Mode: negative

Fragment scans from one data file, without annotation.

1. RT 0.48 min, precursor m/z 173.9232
    Peak m/z        Abund
    171.9291          389
    173.9237        10000

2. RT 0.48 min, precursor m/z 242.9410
    Peak m/z        Abund
    171.9291          389
    173.9237        10000
    174.9285          880
    226.9634         3943
    227.9654          587
    228.9594          629
    242.9410         6924

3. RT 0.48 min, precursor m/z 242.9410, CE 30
    Peak m/z        Abund
     73.0642          854
     96.8620         1254
    146.9583         7686
    174.9531        10000

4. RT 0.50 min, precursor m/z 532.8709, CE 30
    Peak m/z        Abund
     72.2729         8584
     96.8556         3894
     96.8624        10000

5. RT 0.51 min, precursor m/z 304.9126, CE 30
    Peak m/z        Abund
    118.9633          420
    146.9582         6265
    174.9529        10000
    304.9124          923

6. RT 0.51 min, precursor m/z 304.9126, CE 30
    Peak m/z        Abund
    118.9631          392
    146.9583         6499
    174.9532        10000
    304.9122          886

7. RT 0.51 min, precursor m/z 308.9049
    Peak m/z        Abund
    146.9581          487
    158.9758         2986
    159.9763          300
    174.9537        10000
    235.9240         1044
    272.9575         1769
    273.9582          414
    274.9545          390
    288.9354         4524
    289.9361          616
    290.9326          536
    304.9127         3823

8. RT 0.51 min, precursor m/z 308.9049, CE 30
    Peak m/z        Abund
     96.8581         3750
    146.9583         3972
    150.9511         4792
    174.9530         8447
    178.9460        10000
    308.9059         2886

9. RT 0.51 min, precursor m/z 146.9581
    Peak m/z        Abund
    146.9581        10000

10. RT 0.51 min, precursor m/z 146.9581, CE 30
    Peak m/z        Abund
     87.9226         6025
     96.8597         4260
    102.9461        10000
    118.9632         5757

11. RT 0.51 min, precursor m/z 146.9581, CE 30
    Peak m/z        Abund
     96.8611         6587
    118.9631        10000

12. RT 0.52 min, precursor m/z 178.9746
    Peak m/z        Abund
    174.9786          347
    178.9746        10000

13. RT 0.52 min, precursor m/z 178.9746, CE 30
    Peak m/z        Abund
     90.9953         3809
    122.9557          949
    134.9851        10000
    150.9511         4175
    178.9747         1665

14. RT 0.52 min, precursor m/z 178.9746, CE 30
    Peak m/z        Abund
     90.9953         3613
     96.8611          686
    122.9554         1307
    134.9852        10000
    150.9511         5430
    178.9745         1620

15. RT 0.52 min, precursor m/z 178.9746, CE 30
    Peak m/z        Abund
     90.9954         3635
    134.9851        10000
    178.9744         1826

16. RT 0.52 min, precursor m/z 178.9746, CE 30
    Peak m/z        Abund
     90.9954         4167
    134.9851        10000
    178.9748         1647

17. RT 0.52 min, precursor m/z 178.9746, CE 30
    Peak m/z        Abund
     90.9953         3782
    134.9851        10000
    178.9732         1492

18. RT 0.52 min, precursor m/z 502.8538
    Peak m/z        Abund
    372.8972         9336
    373.8965         1541
    374.8939         1812
    376.8911          348
    502.8538        10000

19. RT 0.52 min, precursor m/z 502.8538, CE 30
    Peak m/z        Abund
     72.8772         8760
     96.8627        10000
    304.9132         8882

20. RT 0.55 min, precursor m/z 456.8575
    Peak m/z        Abund
    388.8740        10000
    389.8743          483
    390.8722          914
    456.8583         8516

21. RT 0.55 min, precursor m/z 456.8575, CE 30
    Peak m/z        Abund
    174.9533         9458
    288.9343        10000

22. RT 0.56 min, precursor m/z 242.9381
    Peak m/z        Abund
    242.9383        10000

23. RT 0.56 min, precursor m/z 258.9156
    Peak m/z        Abund
    242.9383         5781
    243.9382          599
    244.9348          765
    258.9157        10000

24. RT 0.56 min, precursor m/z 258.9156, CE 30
    Peak m/z        Abund
    118.9635          444
    146.9582         7612
    174.9529        10000

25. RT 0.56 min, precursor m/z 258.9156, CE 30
    Peak m/z        Abund
     72.9928          596
     96.8577          843
    146.9582         6719
    174.9530        10000

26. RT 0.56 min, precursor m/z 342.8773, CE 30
    Peak m/z        Abund
     72.3707          753
     96.8620         1587
    146.9583         4092
    174.9527        10000

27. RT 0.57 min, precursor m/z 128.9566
    Peak m/z        Abund
    128.9568        10000

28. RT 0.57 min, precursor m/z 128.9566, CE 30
    Peak m/z        Abund
     72.4448         5615
     96.8619        10000

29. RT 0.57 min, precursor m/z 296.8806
    Peak m/z        Abund
    128.9568        10000
    130.9543          509
    296.8809         2917

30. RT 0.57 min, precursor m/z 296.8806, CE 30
    Peak m/z        Abund
    128.9572        10000
